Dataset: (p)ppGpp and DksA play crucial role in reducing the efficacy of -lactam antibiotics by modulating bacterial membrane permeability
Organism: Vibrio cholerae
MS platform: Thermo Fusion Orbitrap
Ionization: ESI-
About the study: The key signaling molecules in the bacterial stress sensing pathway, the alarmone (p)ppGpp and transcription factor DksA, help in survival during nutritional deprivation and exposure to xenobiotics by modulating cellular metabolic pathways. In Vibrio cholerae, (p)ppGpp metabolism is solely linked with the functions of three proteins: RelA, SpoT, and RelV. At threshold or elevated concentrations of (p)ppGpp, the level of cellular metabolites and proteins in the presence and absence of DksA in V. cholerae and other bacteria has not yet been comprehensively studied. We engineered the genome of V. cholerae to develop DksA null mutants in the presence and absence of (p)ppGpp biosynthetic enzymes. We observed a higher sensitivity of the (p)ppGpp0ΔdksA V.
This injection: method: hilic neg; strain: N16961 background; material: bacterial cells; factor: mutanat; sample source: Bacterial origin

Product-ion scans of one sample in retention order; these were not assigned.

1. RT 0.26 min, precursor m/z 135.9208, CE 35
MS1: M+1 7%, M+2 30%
Peak m/z:
60.9557 61.9880 75.9144 123.8410 124.1680
I(rel):
20 100 21 22 21

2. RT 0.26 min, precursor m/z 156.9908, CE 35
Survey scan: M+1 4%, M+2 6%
Peak m/z:
59.0136
I(rel):
100

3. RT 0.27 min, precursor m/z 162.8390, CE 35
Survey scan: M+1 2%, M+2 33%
Peak m/z:
51.9917 61.9879 88.9248 92.9700 147.0789 162.8387
I(rel):
8 14 9 10 8 100

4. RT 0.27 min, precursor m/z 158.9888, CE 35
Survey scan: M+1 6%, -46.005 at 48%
Peak m/z:
59.0135 60.0169 61.0176 122.8656
I(rel):
100 3 4 2

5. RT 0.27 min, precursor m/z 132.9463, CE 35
Peak m/z:
59.0134 59.6415 60.6776 61.5731 70.1650 76.6856 81.8345 83.8018 112.0497
I(rel):
100 22 25 23 24 26 31 23 24

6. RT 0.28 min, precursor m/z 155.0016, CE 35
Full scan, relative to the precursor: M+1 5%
Peak m/z:
59.0135 63.7392 67.8987 68.4133 73.5954 76.9694 82.1700 100.4891 123.4097 152.6538
I(rel):
100 1 1 1 1 2 1 1 1 1

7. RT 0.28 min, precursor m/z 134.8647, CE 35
Peak m/z:
58.0872 58.9669 59.0133 61.0012 73.0849 134.8648
I(rel):
19 19 50 19 20 100

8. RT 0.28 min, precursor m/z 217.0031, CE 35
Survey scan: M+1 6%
Peak m/z:
59.0136 67.9867 174.9921 197.9199
I(rel):
100 11 26 13

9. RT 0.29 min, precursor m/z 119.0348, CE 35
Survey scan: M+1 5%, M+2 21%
Peak m/z:
59.0135
I(rel):
100

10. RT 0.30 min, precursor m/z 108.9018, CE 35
Peak m/z:
53.9165 55.6131 63.3645 69.2900 69.5692 81.7397 93.9186 97.2429
I(rel):
97 92 100 84 96 77 86 77

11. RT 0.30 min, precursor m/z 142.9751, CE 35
Peak m/z:
52.0273 59.0135 60.0165 70.9276 118.0808
I(rel):
1 100 1 1 1

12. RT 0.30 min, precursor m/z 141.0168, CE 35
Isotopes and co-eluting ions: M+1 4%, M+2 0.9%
Peak m/z:
59.0135 113.8302
I(rel):
100 1

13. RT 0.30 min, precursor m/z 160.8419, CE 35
Peak m/z:
57.0294 59.0134 62.0420 67.9336 101.0601 160.8416
I(rel):
7 17 9 9 11 100

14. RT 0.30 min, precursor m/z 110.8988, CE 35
Peak m/z:
50.5649 53.7348 54.7853 58.0986 64.6964 65.2792 83.6424 95.0980
I(rel):
100 96 82 83 87 97 92 90

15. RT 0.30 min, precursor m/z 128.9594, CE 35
Peak m/z:
51.5707 55.6969 55.9130 56.0058 86.1312 94.6070 111.5372 120.3957
I(rel):
93 90 91 93 100 96 95 86

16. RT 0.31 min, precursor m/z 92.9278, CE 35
Peak m/z:
55.7375 60.2383 63.4976 65.0142 73.1059 76.0250 79.4352 79.4390
I(rel):
49 49 55 100 59 56 55 58

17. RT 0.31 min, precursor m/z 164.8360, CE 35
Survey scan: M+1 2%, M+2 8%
Peak m/z:
93.0506 96.9106 109.1466 113.8760 121.0288 164.8356
I(rel):
25 22 23 22 27 100

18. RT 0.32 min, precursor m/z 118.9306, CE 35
Peak m/z:
59.0135
I(rel):
100

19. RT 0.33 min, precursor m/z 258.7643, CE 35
Peak m/z:
64.0015 93.1052 108.9015 110.8986 133.0703 213.0471
I(rel):
11 14 100 76 12 10

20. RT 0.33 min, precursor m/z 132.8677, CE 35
Peak m/z:
51.0812 59.0135 89.0749 132.8673
I(rel):
16 100 18 61

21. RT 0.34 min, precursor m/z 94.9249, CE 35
Peak m/z:
59.0190 67.0897 68.0717 76.9695
I(rel):
85 89 97 100

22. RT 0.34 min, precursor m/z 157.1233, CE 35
Peak m/z:
59.0135
I(rel):
100

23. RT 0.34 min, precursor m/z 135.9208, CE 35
Peak m/z:
53.6958 53.7801 61.9879 78.3972 90.0879 97.3726 100.8910 111.5293
I(rel):
27 27 100 23 23 30 24 25

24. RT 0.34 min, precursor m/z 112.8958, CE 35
Peak m/z:
50.8235 52.2447 54.1095 56.9110 57.0558 68.9954 73.1452 75.2375 84.5162 88.1595
I(rel):
75 78 87 74 72 100 78 73 74 79

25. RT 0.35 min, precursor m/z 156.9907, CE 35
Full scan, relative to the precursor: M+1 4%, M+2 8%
Peak m/z:
59.0135
I(rel):
100

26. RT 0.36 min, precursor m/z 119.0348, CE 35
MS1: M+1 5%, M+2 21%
Peak m/z:
59.0136
I(rel):
100

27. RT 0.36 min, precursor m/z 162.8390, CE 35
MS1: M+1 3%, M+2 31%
Peak m/z:
51.4287 56.6115 60.1507 68.8079 69.5023 88.8003 95.2535 95.9481 107.5183 108.3777 144.5084 162.8386
I(rel):
9 8 8 8 8 7 8 8 8 8 9 100

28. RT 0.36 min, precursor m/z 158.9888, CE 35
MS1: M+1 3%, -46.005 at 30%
Peak m/z:
57.0480 59.0135 60.0168 60.0548 60.9011 61.0176 71.9172 155.0928
I(rel):
1 100 4 1 1 6 1 1

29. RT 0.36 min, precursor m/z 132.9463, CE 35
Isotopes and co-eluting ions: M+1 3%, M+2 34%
Peak m/z:
51.0619 58.0809 59.0134 59.9549 69.9796 77.9693 95.9179
I(rel):
25 22 100 24 29 28 27

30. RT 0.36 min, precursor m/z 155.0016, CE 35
Peak m/z:
53.6691 59.0135 66.2672 71.4943 73.3598 81.0574 87.8177 98.1873 106.4399 109.8959 119.3900
I(rel):
2 100 1 1 1 1 1 1 1 1 1

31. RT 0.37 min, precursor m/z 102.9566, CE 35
Peak m/z:
53.2525 58.4899 59.0134 66.3396 66.6718 86.0592 89.5434 91.4162 96.0568
I(rel):
49 43 100 47 47 46 48 45 47

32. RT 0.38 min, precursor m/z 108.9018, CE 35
Peak m/z:
51.4621 63.5666 73.7780 80.2278 81.3420
I(rel):
69 67 69 100 90

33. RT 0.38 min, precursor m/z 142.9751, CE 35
Peak m/z:
59.0135 106.9194 127.9613
I(rel):
100 1 1

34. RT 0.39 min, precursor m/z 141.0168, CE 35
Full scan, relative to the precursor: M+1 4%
Peak m/z:
59.0135
I(rel):
100

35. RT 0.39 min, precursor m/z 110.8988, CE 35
Peak m/z:
50.2897 53.5090 54.1258 60.0729 63.5068 65.7232 66.4267 83.2228 98.2118
I(rel):
77 75 76 77 76 100 73 79 80

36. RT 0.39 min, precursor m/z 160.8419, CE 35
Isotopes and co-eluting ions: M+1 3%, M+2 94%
Peak m/z:
52.5368 54.5283 55.9442 58.8820 85.4591 109.9744 152.6970 160.8416
I(rel):
7 8 8 9 10 9 9 100

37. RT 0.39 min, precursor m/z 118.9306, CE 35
Peak m/z:
59.0135
I(rel):
100

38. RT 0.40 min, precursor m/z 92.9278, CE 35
Peak m/z:
59.0135 59.8997 65.0141 69.9328
I(rel):
59 48 100 48

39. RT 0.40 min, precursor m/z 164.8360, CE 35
Peak m/z:
55.2393 62.4203 74.7983 76.2328 121.0290 123.6998 146.5232 164.8357
I(rel):
21 23 23 22 27 24 23 100

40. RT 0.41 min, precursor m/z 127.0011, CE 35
Peak m/z:
58.3430 59.0136 65.7958 67.3097 119.0862 123.4022
I(rel):
8 100 9 8 9 8

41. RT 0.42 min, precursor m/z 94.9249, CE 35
Peak m/z:
51.5832 55.9589 56.3305 63.6508 64.3755 64.6478 66.1984 67.4398 76.9696 80.4721 87.4590
I(rel):
95 92 79 84 85 88 93 94 100 93 93

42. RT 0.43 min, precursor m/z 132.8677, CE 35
Peak m/z:
50.0548 56.2464 56.4774 59.0135 62.1668 63.2557 68.5558 68.8489 77.7842 88.5808 91.1933 132.8673
I(rel):
25 22 22 100 20 24 21 22 20 21 20 90

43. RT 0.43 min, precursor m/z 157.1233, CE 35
Peak m/z:
59.0135
I(rel):
100

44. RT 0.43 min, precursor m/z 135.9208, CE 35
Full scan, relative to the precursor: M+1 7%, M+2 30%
Peak m/z:
51.3868 61.9880 63.7653 69.5248 72.5337 73.0875 80.2307 81.4766 91.8366 125.6473 128.3590
I(rel):
20 100 19 19 20 15 17 19 19 21 18

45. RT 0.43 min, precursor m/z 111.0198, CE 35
Peak m/z:
59.4083 63.6719 98.0779
I(rel):
85 88 100

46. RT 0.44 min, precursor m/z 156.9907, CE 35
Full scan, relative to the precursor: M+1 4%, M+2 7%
Peak m/z:
59.0135
I(rel):
100

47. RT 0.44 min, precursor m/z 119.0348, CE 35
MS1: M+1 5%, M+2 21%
Peak m/z:
59.0135
I(rel):
100

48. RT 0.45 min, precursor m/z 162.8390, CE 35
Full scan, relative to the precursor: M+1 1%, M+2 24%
Peak m/z:
61.9879 144.9483 151.0762 162.8385
I(rel):
12 9 10 100

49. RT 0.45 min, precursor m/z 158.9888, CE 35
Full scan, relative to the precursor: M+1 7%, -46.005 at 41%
Peak m/z:
59.0135 60.0167 61.0177 62.9073
I(rel):
100 3 7 1

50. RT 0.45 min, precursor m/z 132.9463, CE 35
Peak m/z:
59.0134 59.9325 68.9548 82.0244 110.0004
I(rel):
100 31 29 28 31

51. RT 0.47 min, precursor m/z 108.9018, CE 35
Peak m/z:
62.2211 87.2587 95.3887 99.0711 103.7762 104.1684
I(rel):
92 85 86 93 89 100

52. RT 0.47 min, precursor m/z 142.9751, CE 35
Peak m/z:
57.9765 59.0135 75.9914 80.0240 81.9510 96.9301
I(rel):
1 100 1 1 1 1

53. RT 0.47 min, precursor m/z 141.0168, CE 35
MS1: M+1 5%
Peak m/z:
59.0135 63.1523 66.1345
I(rel):
100 1 1

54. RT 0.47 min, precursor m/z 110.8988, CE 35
Peak m/z:
50.5643 64.9524 85.1286 97.5589 101.1136 110.8986
I(rel):
65 71 65 74 72 100

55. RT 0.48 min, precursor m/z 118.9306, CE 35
Peak m/z:
59.0135
I(rel):
100

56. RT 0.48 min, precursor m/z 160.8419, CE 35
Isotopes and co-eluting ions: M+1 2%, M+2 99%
Peak m/z:
51.8999 59.0134 61.9879 99.0255 109.8731 157.1075 160.8417
I(rel):
8 10 10 9 9 8 100

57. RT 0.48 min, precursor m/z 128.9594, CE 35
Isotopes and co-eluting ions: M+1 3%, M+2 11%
Peak m/z:
50.4647 52.0070 55.9948 57.4279 57.7367 59.3360 65.3557 67.5260 80.9331 84.6562 93.5484 111.4488 113.5328
I(rel):
85 76 90 86 77 82 84 80 100 88 94 91 88

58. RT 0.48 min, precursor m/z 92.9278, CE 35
Peak m/z:
63.9637 65.0141 76.6722
I(rel):
49 100 49

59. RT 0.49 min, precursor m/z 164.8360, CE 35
Peak m/z:
60.0909 121.0293 129.9551 151.0591 164.8357
I(rel):
29 40 27 28 100

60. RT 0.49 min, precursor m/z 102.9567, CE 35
Peak m/z:
59.0134 67.5865 74.4799 78.7597 91.3245 94.3326
I(rel):
100 42 44 45 42 46

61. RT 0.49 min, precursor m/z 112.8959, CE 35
Peak m/z:
50.3500 53.3805 60.9436 77.8933 82.8511 95.4357
I(rel):
74 79 100 88 70 71

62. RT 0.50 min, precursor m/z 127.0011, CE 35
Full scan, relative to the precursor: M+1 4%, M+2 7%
Peak m/z:
59.0135 60.5228 70.1562 71.7411 72.5849 74.6486 88.1697 88.8287 91.9980
I(rel):
100 9 7 7 8 6 9 7 8

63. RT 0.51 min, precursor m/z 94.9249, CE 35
Peak m/z:
55.9585 73.0020 79.9491
I(rel):
100 96 74

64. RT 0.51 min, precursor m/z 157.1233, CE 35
Peak m/z:
59.0135
I(rel):
100

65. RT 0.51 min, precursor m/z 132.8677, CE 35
Peak m/z:
51.0660 59.0135 67.0987 106.1146 132.8673
I(rel):
21 100 20 19 36

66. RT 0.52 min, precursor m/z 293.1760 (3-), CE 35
Peak m/z:
93.4824 110.8984 154.1996 220.1462 221.1544 236.1052 293.1778 323.1826 331.1122 351.5349 407.0931 426.2042 475.8010 670.9355
I(rel):
9 25 9 36 100 64 17 8 10 9 8 9 8 8

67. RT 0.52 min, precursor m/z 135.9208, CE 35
Peak m/z:
53.3499 60.9128 61.9881 68.8902 86.7950 87.6755 91.6375 96.7267 113.2490
I(rel):
20 17 100 20 15 18 20 18 18

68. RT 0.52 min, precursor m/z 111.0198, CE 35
Peak m/z:
51.5935 53.7030 58.0835 82.7080 84.0130 86.9351 89.3276 93.2181 99.5997 101.3363
I(rel):
100 83 78 72 80 84 76 87 75 97

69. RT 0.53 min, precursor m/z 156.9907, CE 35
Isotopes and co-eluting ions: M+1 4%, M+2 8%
Peak m/z:
59.0135
I(rel):
100

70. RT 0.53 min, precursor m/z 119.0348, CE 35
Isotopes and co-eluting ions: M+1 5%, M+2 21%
Peak m/z:
59.0135
I(rel):
100

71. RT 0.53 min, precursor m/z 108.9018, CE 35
Peak m/z:
50.5991 56.0377 56.3425 70.8319 80.2863 97.0144
I(rel):
82 78 100 77 86 89

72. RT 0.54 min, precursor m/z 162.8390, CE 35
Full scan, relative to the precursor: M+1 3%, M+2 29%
Peak m/z:
54.3942 55.5757 61.9879 75.8955 76.6970 80.5948 83.7916 162.8385
I(rel):
11 10 19 10 12 11 11 100

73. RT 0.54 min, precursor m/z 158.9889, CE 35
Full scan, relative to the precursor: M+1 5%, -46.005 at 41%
Peak m/z:
59.0135 60.0168 61.0176 78.9184 121.1349 151.1745
I(rel):
100 3 5 1 2 1

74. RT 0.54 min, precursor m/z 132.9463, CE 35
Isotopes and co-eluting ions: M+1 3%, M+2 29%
Peak m/z:
59.0134 61.2156 63.7724 78.1334 92.3546 97.4828 111.6236 124.9551
I(rel):
100 21 19 17 18 22 20 18

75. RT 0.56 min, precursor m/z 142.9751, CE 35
Peak m/z:
58.8372 59.0135 62.9930 102.5372 108.5349 112.2371 124.7216 138.3596
I(rel):
1 100 2 1 1 2 1 1

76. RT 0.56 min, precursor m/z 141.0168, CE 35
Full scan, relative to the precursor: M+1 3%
Peak m/z:
59.0135
I(rel):
100

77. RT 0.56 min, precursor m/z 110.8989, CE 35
Peak m/z:
59.2700 63.1475 72.1911 73.7186
I(rel):
80 91 88 100

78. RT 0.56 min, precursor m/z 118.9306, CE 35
Peak m/z:
59.0135
I(rel):
100

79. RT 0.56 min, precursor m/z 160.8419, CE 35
Peak m/z:
55.0628 59.0134 66.4207 156.2657 160.8417
I(rel):
10 19 12 9 100

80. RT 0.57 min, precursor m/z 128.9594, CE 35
Peak m/z:
51.4029 62.7833 69.9071 72.0087 81.5374 81.7161 83.0290 115.2134 122.1851
I(rel):
74 76 100 80 87 90 91 88 85

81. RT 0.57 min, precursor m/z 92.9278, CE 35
Peak m/z:
51.6837 54.3030 55.9595 65.0141 65.2521 73.1544 75.3902 84.1014
I(rel):
50 55 57 100 62 66 57 52

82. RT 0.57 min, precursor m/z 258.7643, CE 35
Peak m/z:
84.9044 108.9017 110.8986 118.0068 192.8810 199.1689
I(rel):
9 100 76 10 10 10

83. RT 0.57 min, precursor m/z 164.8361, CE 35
Peak m/z:
103.9058 121.0289 144.8956 149.1520 164.8352
I(rel):
46 78 54 48 100

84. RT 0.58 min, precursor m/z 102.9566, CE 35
Peak m/z:
58.9374 59.0134
I(rel):
30 100

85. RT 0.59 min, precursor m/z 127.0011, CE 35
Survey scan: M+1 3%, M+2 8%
Peak m/z:
55.1106 58.1934 58.6541 59.0136 61.9059 72.6946 75.6488 79.4831 86.6266 94.8407 117.3771
I(rel):
9 8 10 100 8 9 9 9 9 8 8

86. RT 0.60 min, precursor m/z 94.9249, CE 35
Peak m/z:
50.3435 56.0512 65.6976 70.8052 76.9692 79.1979 87.9771 89.2195
I(rel):
73 100 81 96 92 72 77 81

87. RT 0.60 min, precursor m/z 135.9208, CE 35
Peak m/z:
53.3889 56.7404 57.7160 58.4009 61.9881 66.6030 66.8491 67.4033 75.9515 79.8349 93.6420 98.4952
I(rel):
18 17 16 17 100 18 17 18 20 17 18 18

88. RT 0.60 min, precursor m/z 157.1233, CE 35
Peak m/z:
59.0135
I(rel):
100

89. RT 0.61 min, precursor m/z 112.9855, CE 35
Peak m/z:
56.5403 56.5976 59.9780 63.6869 88.0474
I(rel):
72 86 89 100 79

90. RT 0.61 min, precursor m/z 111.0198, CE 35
Peak m/z:
58.3725 64.3176 70.5674 72.1847 81.8516 92.9933 105.9528
I(rel):
90 91 97 85 100 77 84

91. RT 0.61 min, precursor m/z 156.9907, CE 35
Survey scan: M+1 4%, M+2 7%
Peak m/z:
59.0135
I(rel):
100
